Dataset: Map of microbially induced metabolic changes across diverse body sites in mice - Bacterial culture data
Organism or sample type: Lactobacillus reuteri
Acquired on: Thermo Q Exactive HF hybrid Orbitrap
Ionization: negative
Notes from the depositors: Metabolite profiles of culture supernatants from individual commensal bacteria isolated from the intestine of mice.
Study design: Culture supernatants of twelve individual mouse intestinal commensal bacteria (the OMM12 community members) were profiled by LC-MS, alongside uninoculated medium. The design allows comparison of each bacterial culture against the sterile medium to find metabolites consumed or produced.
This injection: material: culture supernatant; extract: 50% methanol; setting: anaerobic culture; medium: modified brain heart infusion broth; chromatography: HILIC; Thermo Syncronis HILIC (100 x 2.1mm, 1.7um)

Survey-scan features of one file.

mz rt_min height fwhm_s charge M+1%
136.891 1.79 1.5e5 82 - -
117.042 1.81 1.2e5 4 - -
117.019 1.84 2.0e7 14 1 4
216.943 1.84 1.1e6 13 1 4
257.027 1.84 4.0e5 14 1 7
73.029 1.85 1.0e6 9 1 3
99.008 1.85 4.3e5 15 - -
132.867 1.87 1.2e5 22 - -
135.970 1.96 2.0e5 40 - -
84.009 2.01 1.2e5 7 - -
178.050 2.03 2.7e5 8 1 10
99.925 2.17 1.9e5 19 - -
59.013 2.25 1.2e5 14 - -
119.034 2.26 2.9e6 16 1 0
120.038 2.26 1.2e5 14 1 17
218.959 2.30 1.2e5 12 1 3
225.087 2.35 2.3e6 17 1 11
241.118 2.35 9.2e5 22 1 11
131.071 2.59 1.4e6 38 1 6
117.055 2.59 1.8e5 34 - -
165.055 2.68 1.2e6 32 1 9
130.050 2.68 4.4e5 13 1 5
190.053 2.68 1.9e5 13 1 6
122.024 2.89 1.5e5 16 1 6
228.033 2.90 2.0e5 12 1 10
259.074 2.96 1.1e5 21 - -
89.040 2.98 1.2e5 5 - -
89.009 2.99 1.1e5 3 - -
89.008 3.08 1.2e5 4 - -
89.040 3.10 1.3e5 3 - -
90.027 3.11 6.1e5 24 - -
89.039 3.15 1.3e5 5 - -
89.040 3.16 1.6e5 2 - -
90.027 3.17 8.5e5 5 - -
83.025 3.17 1.7e5 6 - -
89.008 3.18 2.0e5 5 1 3
89.040 3.18 1.6e5 3 - -
84.009 3.19 9.5e5 51 1 2
129.016 3.19 1.3e5 33 - -
227.103 3.20 1.2e6 11 1 11
201.037 3.20 5.2e5 33 1 6
183.933 3.20 2.7e5 45 1 3
149.027 3.20 1.3e5 23 - -
89.024 3.21 3.0e7 49 1 3
188.949 3.23 9.2e5 29 1 2
258.097 3.24 2.4e5 8 1 11
200.858 3.24 1.9e5 15 - -
117.019 3.24 1.4e5 15 1 4
89.040 3.28 1.2e5 3 - -
89.039 3.29 1.5e5 4 - -
89.009 3.30 1.8e5 4 - -
225.087 3.34 1.1e6 11 1 10
114.019 3.34 4.5e5 7 1 4
75.008 3.34 2.6e5 37 - -
89.008 3.34 1.9e5 5 1 4
211.071 3.36 9.9e5 9 1 10
89.040 3.36 1.7e5 6 1 4
275.102 3.37 1.5e5 10 1 14
89.040 3.39 1.7e5 6 1 4
213.087 3.43 6.2e5 9 1 8
89.008 3.44 1.5e5 3 - -
298.941 3.44 1.4e5 18 - -
90.009 3.45 2.4e5 6 1 3
105.960 3.46 4.8e5 7 - -
89.040 3.47 1.6e5 7 - -
89.008 3.47 1.6e5 10 - -
89.008 3.49 1.6e5 3 - -
200.092 3.51 1.9e5 6 1 8
244.081 3.52 7.0e5 7 1 9
126.904 3.52 4.8e5 13 - -
89.008 3.52 1.4e5 2 - -
89.039 3.53 1.2e5 3 - -
105.989 3.54 4.8e5 9 - -
89.009 3.54 1.4e5 3 - -
261.087 3.56 3.5e5 7 1 12
245.059 3.59 2.3e5 7 1 10
89.008 3.60 1.4e5 7 - -
130.087 3.67 4.6e5 8 1 5
173.092 3.67 3.2e5 8 1 6
116.920 3.67 1.5e5 6 - -
89.040 3.67 1.2e5 3 1 4
199.071 3.68 2.8e6 8 1 9
315.118 3.68 7.4e5 7 1 13
187.006 3.68 2.0e5 5 1 7
134.894 3.70 4.3e5 49 - -
151.025 3.71 3.3e6 11 1 5
296.097 3.72 1.3e5 9 1 12
116.035 3.74 3.1e6 9 1 4
74.024 3.74 4.6e5 9 1 1
228.048 3.77 1.3e5 11 1 7
149.045 3.85 2.7e5 13 1 5
137.035 3.86 7.2e5 9 1 6
93.045 3.86 1.3e5 9 1 4
116.071 3.87 1.7e5 5 1 4
239.076 3.88 1.9e5 10 1 8
135.970 3.90 2.8e5 17 - -
218.816 3.92 2.7e5 18 - -
210.087 3.92 2.0e5 9 1 9
220.813 3.93 2.5e5 17 - -
57.975 3.94 2.2e6 5 1 1
157.900 3.94 1.0e6 18 1 1
178.880 3.94 8.2e5 11 1 2
241.822 3.94 4.5e5 7 1 2
264.828 3.95 6.8e5 3 1 1
287.835 3.95 4.6e5 3 1 4
192.033 3.97 1.1e5 7 1 5
172.061 3.98 1.8e5 6 1 6
157.011 3.99 3.3e5 89 - -
99.925 4.03 5.5e5 44 - -
249.087 4.03 1.2e5 8 1 14
316.737 4.04 1.2e5 14 - -
216.050 4.05 5.5e5 7 1 7
164.071 4.05 2.4e5 6 1 8
207.076 4.06 2.4e5 5 1 10
247.808 4.08 1.4e5 15 - -
227.103 4.09 1.2e5 6 1 10
119.976 4.11 2.4e5 8 - -
241.082 4.12 3.1e5 6 1 8
354.202 4.12 2.0e5 11 1 15
222.076 4.14 1.3e5 5 1 11
57.975 4.16 1.6e6 5 - -
211.071 4.19 3.2e5 7 1 11
57.975 4.20 2.2e6 3 - -
185.056 4.20 1.3e6 8 1 7
71.014 4.22 2.4e5 9 1 2
57.975 4.23 2.4e6 4 1 0
157.900 4.23 8.1e5 13 - -
113.024 4.23 2.3e5 15 - -
82.954 4.23 1.2e5 7 - -
178.880 4.25 9.9e5 15 1 2
264.828 4.25 5.8e5 8 - -
287.835 4.25 4.7e5 5 1 4
266.826 4.25 1.5e5 8 - -
199.880 4.25 1.2e5 9 - -
179.055 4.26 2.0e6 16 1 7
269.086 4.26 1.1e6 18 1 10
215.032 4.26 5.8e5 16 1 6
225.061 4.26 5.2e5 16 1 6
264.071 4.26 3.7e5 16 1 9
241.822 4.26 3.6e5 13 1 2
340.186 4.26 3.0e5 9 - -
161.045 4.26 2.6e5 18 1 6
143.034 4.26 1.8e5 16 1 6
101.024 4.27 2.0e5 40 1 4
217.029 4.29 1.8e5 16 - -
116.928 4.30 7.0e5 117 - -
171.946 4.30 1.6e5 66 - -
129.055 4.31 4.9e5 10 1 5
155.873 4.31 1.2e5 15 - -
119.976 4.37 3.1e5 10 - -
160.061 4.38 2.8e6 8 1 6
229.082 4.38 1.7e6 7 1 9
116.035 4.38 2.1e5 10 1 4
192.033 4.43 2.3e5 5 1 5
194.102 4.44 1.7e5 17 1 6
61.988 4.44 1.3e5 10 - -
135.031 4.45 6.9e6 6 1 5
326.171 4.46 7.6e5 5 1 16
409.244 4.46 1.3e5 8 - -
242.122 4.47 1.8e5 5 - -
276.098 4.51 1.5e5 6 1 12
190.928 4.55 2.9e5 42 1 3
170.056 4.55 1.8e5 8 1 5
146.938 4.56 2.5e5 42 1 2
241.082 4.56 1.4e5 6 1 9
214.082 4.56 1.2e5 8 1 8
291.097 4.58 1.8e5 6 1 14
241.118 4.60 6.6e6 4 1 12
304.114 4.60 3.5e5 5 1 10
326.134 4.60 3.5e5 4 1 14
483.244 4.60 3.0e5 3 1 22
309.105 4.60 2.0e5 4 1 12
277.095 4.60 1.2e5 4 1 12
197.807 4.63 8.4e5 10 1 2
195.810 4.63 6.7e5 10 1 2
243.967 4.66 1.7e6 55 - -
187.041 4.66 2.7e5 15 1 6
370.160 4.66 2.6e5 4 1 17
288.875 4.66 1.9e5 7 - -
244.967 4.66 1.7e5 53 - -
290.872 4.66 1.7e5 8 1 6
128.008 4.66 1.7e5 3 - -
84.009 4.67 9.7e5 4 1 3
227.959 4.67 5.4e5 11 - -
128.062 4.67 3.3e5 2 1 6
110.957 4.67 2.3e5 6 - -
282.977 4.67 2.3e5 6 1 10
246.058 4.67 1.8e5 7 1 9
129.019 4.67 1.7e5 5 1 7
165.018 4.67 1.5e5 9 1 10
213.051 4.67 1.4e5 9 - -
130.039 4.68 3.8e5 10 1 5
469.228 4.68 1.8e5 4 1 22
295.032 4.68 1.4e5 10 - -
268.962 4.68 1.4e5 12 1 14
128.062 4.69 3.5e5 2 1 6
128.008 4.69 2.9e5 3 1 4
471.265 4.69 1.9e5 7 1 27
187.941 4.69 1.8e5 12 - -
280.062 4.69 1.3e5 10 1 10
227.103 4.70 1.0e7 5 1 10
129.038 4.70 3.4e6 10 1 2
356.145 4.70 2.7e6 5 1 15
455.213 4.70 2.4e6 5 1 21
257.077 4.70 2.1e6 8 1 10
378.126 4.70 3.3e5 6 1 18
312.119 4.70 2.8e5 5 1 14
119.976 4.70 1.6e5 10 - -
312.080 4.70 1.3e5 5 1 12
290.098 4.71 6.2e5 7 1 9
183.113 4.71 1.1e5 5 1 12
128.035 4.72 6.2e7 10 1 0
84.009 4.72 9.5e5 3 - -
115.003 4.72 2.9e5 4 1 5
115.920 4.72 1.9e5 7 - -
279.058 4.73 1.3e6 10 - -
231.930 4.73 7.1e5 12 1 4
135.970 4.73 2.0e5 12 - -
327.027 4.73 1.6e5 7 1 14
316.737 4.73 1.3e5 30 - -
440.038 4.73 1.3e5 8 - -
407.165 4.73 1.2e5 5 1 21
308.097 4.74 1.5e6 10 1 11
357.001 4.74 1.3e5 10 1 14
126.905 4.75 6.5e5 13 - -
115.003 4.75 4.3e5 9 1 4
128.061 4.75 2.6e5 6 - -
413.140 4.75 2.0e5 12 1 19
277.081 4.75 1.8e5 5 1 13
84.009 4.76 1.1e6 9 - -
263.088 4.76 5.5e5 4 1 8
128.062 4.76 3.7e5 4 - -
134.047 4.77 2.0e7 5 1 5
61.988 4.77 4.3e6 16 - -
197.042 4.77 4.2e5 5 1 6
135.044 4.77 3.2e5 5 - -
105.989 4.77 2.0e5 15 - -
277.072 4.77 1.3e5 11 - -
196.022 4.79 6.1e5 16 1 6
150.016 4.79 1.9e5 15 - -
213.012 4.80 3.4e5 15 - -
225.060 4.82 3.2e5 13 - -
128.062 4.82 1.4e5 10 - -
269.086 4.83 1.2e5 11 - -
146.965 4.86 1.5e5 7 - -
197.807 4.89 7.0e5 18 1 2
195.810 4.89 5.6e5 18 1 2
312.155 4.89 3.3e5 6 - -
115.920 4.89 2.6e5 29 - -
215.066 4.90 7.2e5 8 1 8
98.024 4.92 1.3e5 3 - -
171.040 4.94 3.1e5 7 1 5
244.062 4.95 2.2e5 6 1 7
300.988 4.95 1.4e5 6 1 9
146.045 4.96 1.0e7 7 1 0
188.056 4.96 1.9e6 5 1 7
147.049 4.96 5.4e5 7 1 1
74.024 4.96 2.3e5 7 - -
245.970 4.96 1.6e5 7 1 5
116.035 4.98 4.7e5 8 1 3
98.024 4.98 2.2e5 6 1 4
315.080 4.98 1.6e5 5 1 9
104.035 4.98 1.2e5 7 - -
214.032 4.99 3.0e5 9 - -
270.909 4.99 1.3e5 8 1 5
312.155 5.00 4.4e5 5 1 14
257.077 5.03 4.5e5 6 1 9
290.113 5.06 2.8e5 5 1 13
298.139 5.07 2.6e5 5 1 12
146.923 5.08 1.3e5 7 - -
200.067 5.09 1.8e5 6 1 6
170.056 5.09 1.3e5 6 1 4
190.017 5.14 1.4e5 5 1 5
275.102 5.15 1.6e6 4 1 16
494.260 5.17 8.3e5 6 1 24
91.003 5.17 3.9e5 115 - -
259.074 5.20 3.9e6 4 1 11
327.062 5.20 1.8e5 4 1 11
157.871 5.23 1.8e5 12 - -
157.871 5.23 1.2e5 11 - -
170.056 5.23 1.1e5 7 1 4
242.077 5.28 5.2e5 9 1 9
298.139 5.28 2.5e5 5 1 11
146.938 5.29 3.6e5 45 1 2
173.008 5.30 2.7e5 5 1 5
132.867 5.32 2.3e5 26 - -
190.928 5.33 4.3e5 45 1 3
157.011 5.34 2.5e5 35 - -
146.923 5.34 1.8e5 26 - -
192.928 5.37 1.9e5 29 - -
112.051 5.40 1.7e5 5 - -
214.082 5.42 3.8e5 6 1 7
184.072 5.42 1.6e5 6 1 7
314.113 5.44 1.1e6 4 1 16
399.150 5.44 8.3e5 3 1 17
395.192 5.44 7.0e5 5 1 18
201.051 5.44 4.3e5 6 1 7
224.802 5.44 2.6e5 5 - -
134.864 5.44 1.5e5 6 - -
155.082 5.44 1.2e5 5 1 6
298.139 5.44 1.1e5 4 - -
199.072 5.45 1.1e7 6 1 9
267.059 5.45 5.2e5 6 1 10
284.087 5.45 2.1e5 5 1 11
235.048 5.45 1.2e5 6 1 9
201.821 5.47 2.2e5 2 - -
178.815 5.49 2.0e5 4 - -
280.995 5.49 1.2e5 4 1 8
278.997 5.49 1.2e5 4 - -
243.061 5.50 6.1e5 5 1 8
80.916 5.50 3.7e5 6 - -
78.919 5.50 3.3e5 5 - -
222.764 5.50 1.9e5 4 - -
176.816 5.50 1.6e5 6 - -
270.750 5.50 1.5e5 4 - -
224.762 5.50 1.2e5 4 - -
201.821 5.52 3.5e5 6 - -
199.823 5.52 2.4e5 7 - -
199.021 5.53 1.2e5 22 1 6
260.997 5.55 2.5e5 6 1 6
256.093 5.55 2.5e5 5 1 9
174.040 5.57 8.5e5 6 1 6
214.082 5.57 3.4e5 5 1 7
381.150 5.57 2.4e5 6 1 13
298.139 5.57 1.6e5 4 1 16
342.238 5.57 1.3e5 8 1 20
87.008 5.58 1.9e7 17 1 3
197.006 5.58 1.2e6 16 1 6
84.009 5.58 5.7e5 21 1 3
271.102 5.58 4.0e5 11 1 8
57.975 5.58 4.0e5 22 - -
61.988 5.58 2.9e5 23 - -
274.948 5.58 1.4e5 19 1 8
310.113 5.58 1.2e5 9 1 12
212.980 5.58 1.2e5 12 - -
181.071 5.59 2.0e7 11 1 0
269.086 5.59 7.6e6 10 1 10
227.076 5.59 3.8e6 11 1 7
217.047 5.59 2.4e6 11 1 6
266.087 5.59 1.7e6 15 - -
182.074 5.59 1.2e6 11 1 19
287.097 5.59 3.1e5 8 1 9
244.066 5.59 2.3e5 5 1 5
163.060 5.59 2.0e5 14 1 8
308.983 5.59 1.4e5 25 - -
105.019 5.59 1.3e5 9 - -
371.135 5.59 1.2e5 8 1 17
372.114 5.61 3.8e5 18 1 13
167.020 5.61 1.9e5 5 1 5
370.160 5.63 4.7e5 4 1 16
178.880 5.64 1.3e6 18 1 2
154.995 5.64 1.0e6 22 - -
157.871 5.64 6.0e5 20 - -
157.871 5.64 4.4e5 19 - -
126.935 5.64 2.4e5 4 - -
128.932 5.64 1.8e5 4 - -
267.090 5.64 1.6e5 15 1 5
87.023 5.64 1.5e5 6 - -
309.013 5.65 2.7e5 4 1 9
190.017 5.65 1.1e5 6 - -
284.124 5.66 1.7e5 4 1 12
144.967 5.68 1.3e5 25 - -
173.056 5.70 5.8e5 8 1 5
155.873 5.71 1.5e6 42 - -
159.869 5.71 2.0e5 42 - -
116.928 5.71 1.3e5 9 - -
229.155 5.78 1.6e6 4 1 12
411.233 5.78 2.9e5 4 1 18
416.129 5.82 3.1e5 6 1 19
356.181 5.82 1.8e5 5 1 15
342.165 5.82 1.6e5 4 1 18
291.097 5.83 5.8e5 4 1 15
370.160 5.85 3.9e5 5 1 17
150.041 5.86 1.5e6 5 1 4
270.108 5.86 1.3e5 5 1 10
328.150 5.87 8.0e5 4 1 14
157.871 5.87 3.6e5 28 - -
241.093 5.90 1.2e5 11 1 8
232.938 5.92 2.3e5 35 - -
612.286 5.94 1.3e5 4 1 25
330.103 5.97 7.8e5 78 - -
249.134 5.97 6.7e5 5 1 12
441.197 5.99 2.4e5 4 1 18
326.207 5.99 2.2e5 7 1 16
443.176 6.01 2.4e5 4 1 18
425.275 6.01 2.0e5 5 1 22
453.197 6.06 1.7e6 4 1 21
227.139 6.06 9.9e5 4 1 11
132.867 6.06 3.3e5 22 - -
134.864 6.06 1.9e5 22 - -
134.865 6.06 1.4e5 21 - -
475.179 6.07 2.0e5 4 1 20
356.145 6.10 1.9e5 5 1 16
503.285 6.12 1.2e5 6 1 27
190.928 6.13 1.4e6 45 1 3
146.938 6.13 9.5e5 27 1 2
102.948 6.13 1.9e5 28 1 2
168.066 6.17 6.3e5 13 1 8
215.139 6.17 1.6e5 4 1 10
185.045 6.21 2.4e5 7 1 8
